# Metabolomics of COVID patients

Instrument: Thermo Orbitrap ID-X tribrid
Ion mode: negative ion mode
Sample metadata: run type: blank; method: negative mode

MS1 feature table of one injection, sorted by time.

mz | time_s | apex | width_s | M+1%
336.985 | 834 | 2.3e4 | 139 | -
271.113 | 834 | 1.7e4 | 47 | -
431.005 | 834 | 1.6e4 | 11 | -
465.044 | 834 | 1.4e4 | 3 | -
262.931 | 835 | 5.0e4 | 221 | -
159.890 | 835 | 4.0e4 | 95 | -
158.890 | 835 | 2.5e4 | 104 | -
537.005 | 835 | 2.4e4 | 115 | -
403.189 | 835 | 1.8e4 | 10 | -
289.005 | 835 | 1.7e4 | 5 | -
412.996 | 835 | 1.7e4 | 14 | -
298.986 | 835 | 1.6e4 | 3 | -
470.997 | 835 | 1.6e4 | 3 | -
268.862 | 835 | 1.5e4 | 12 | -
146.895 | 835 | 1.9e4 | 28 | -
286.989 | 835 | 1.8e4 | 9 | -
345.009 | 835 | 1.7e4 | 6 | -
380.914 | 835 | 1.5e4 | 4 | -
467.023 | 835 | 1.4e4 | 9 | -
256.979 | 835 | 2.0e4 | 22 | -
452.988 | 835 | 1.5e4 | 8 | -
515.040 | 836 | 1.6e4 | 3 | -
503.003 | 836 | 1.5e4 | 6 | -
156.891 | 836 | 3.9e4 | 87 | -
220.999 | 836 | 2.0e4 | 69 | -
338.998 | 836 | 1.8e4 | 3 | -
376.886 | 836 | 1.4e4 | 13 | -
277.138 | 836 | 1.4e4 | 2 | -
146.920 | 837 | 2.7e5 | 8 | -
243.118 | 837 | 2.5e4 | 165 | -
325.899 | 837 | 2.4e4 | 5 | -
318.995 | 837 | 2.3e4 | 5 | -
174.957 | 837 | 2.2e4 | 6 | -
231.082 | 837 | 2.0e4 | 34 | -
321.010 | 837 | 1.9e4 | 9 | -
426.899 | 837 | 1.8e4 | 3 | -
379.147 | 837 | 1.6e4 | 4 | -
249.958 | 837 | 1.6e4 | 11 | -
208.980 | 837 | 1.6e4 | 13 | -
522.990 | 837 | 1.5e4 | 3 | -
406.986 | 837 | 1.5e4 | 5 | -
148.949 | 837 | 1.2e5 | 8 | -
373.002 | 837 | 7.0e4 | 174 | -
272.953 | 837 | 6.0e4 | 160 | -
92.994 | 837 | 3.9e4 | 159 | -
218.977 | 837 | 3.6e4 | 222 | -
302.981 | 837 | 3.4e4 | 47 | -
274.989 | 837 | 2.0e4 | 10 | -
497.013 | 837 | 2.0e4 | 50 | -
249.010 | 837 | 1.9e4 | 23 | -
219.947 | 837 | 1.9e4 | 6 | -
117.017 | 837 | 1.6e4 | 6 | -
405.008 | 838 | 5.8e4 | 168 | -
299.006 | 838 | 2.0e4 | 25 | -
140.993 | 838 | 1.8e4 | 35 | -
201.109 | 838 | 1.7e4 | 28 | -
232.909 | 838 | 1.7e4 | 4 | -
393.008 | 838 | 1.4e4 | 3 | -
490.984 | 838 | 1.4e4 | 7 | -
323.006 | 838 | 7.2e4 | 181 | -
263.006 | 838 | 2.2e4 | 41 | -
222.873 | 838 | 2.2e4 | 84 | -
419.004 | 838 | 1.8e4 | 3 | -
288.985 | 838 | 1.7e4 | 37 | -
569.011 | 838 | 1.5e4 | 8 | -
294.176 | 838 | 1.4e4 | 3 | -
114.987 | 838 | 2.1e4 | 6 | -
379.011 | 838 | 1.7e4 | 25 | -
529.019 | 838 | 1.7e4 | 19 | -
243.000 | 838 | 1.6e4 | 4 | -
244.919 | 838 | 1.6e4 | 10 | -
500.988 | 838 | 1.6e4 | 3 | -
315.138 | 838 | 1.5e4 | 6 | -
411.017 | 838 | 1.5e4 | 5 | -
374.980 | 838 | 1.5e4 | 3 | -
376.977 | 838 | 1.5e4 | 7 | -
485.014 | 838 | 1.5e4 | 2 | -
191.009 | 839 | 2.1e4 | 82 | -
290.981 | 839 | 2.1e4 | 23 | -
271.222 | 839 | 1.9e4 | 8 | -
298.987 | 839 | 1.9e4 | 5 | -
144.989 | 839 | 1.8e4 | 17 | -
425.904 | 839 | 1.7e4 | 14 | -
435.017 | 839 | 1.5e4 | 5 | -
386.981 | 839 | 2.5e4 | 6 | -
244.999 | 839 | 1.9e4 | 14 | -
243.155 | 839 | 1.9e4 | 19 | -
146.920 | 840 | 2.6e5 | 11 | -
232.979 | 840 | 4.8e4 | 173 | -
182.983 | 840 | 2.6e4 | 89 | -
364.930 | 840 | 2.5e4 | 56 | -
262.989 | 840 | 2.3e4 | 14 | -
212.993 | 840 | 2.1e4 | 5 | -
257.097 | 840 | 1.8e4 | 22 | -
380.914 | 840 | 1.7e4 | 6 | -
436.994 | 840 | 1.5e4 | 20 | -
565.036 | 840 | 1.4e4 | 4 | -
348.985 | 840 | 1.4e4 | 3 | -
158.975 | 841 | 7.1e5 | 166 | -
335.006 | 841 | 3.4e4 | 148 | -
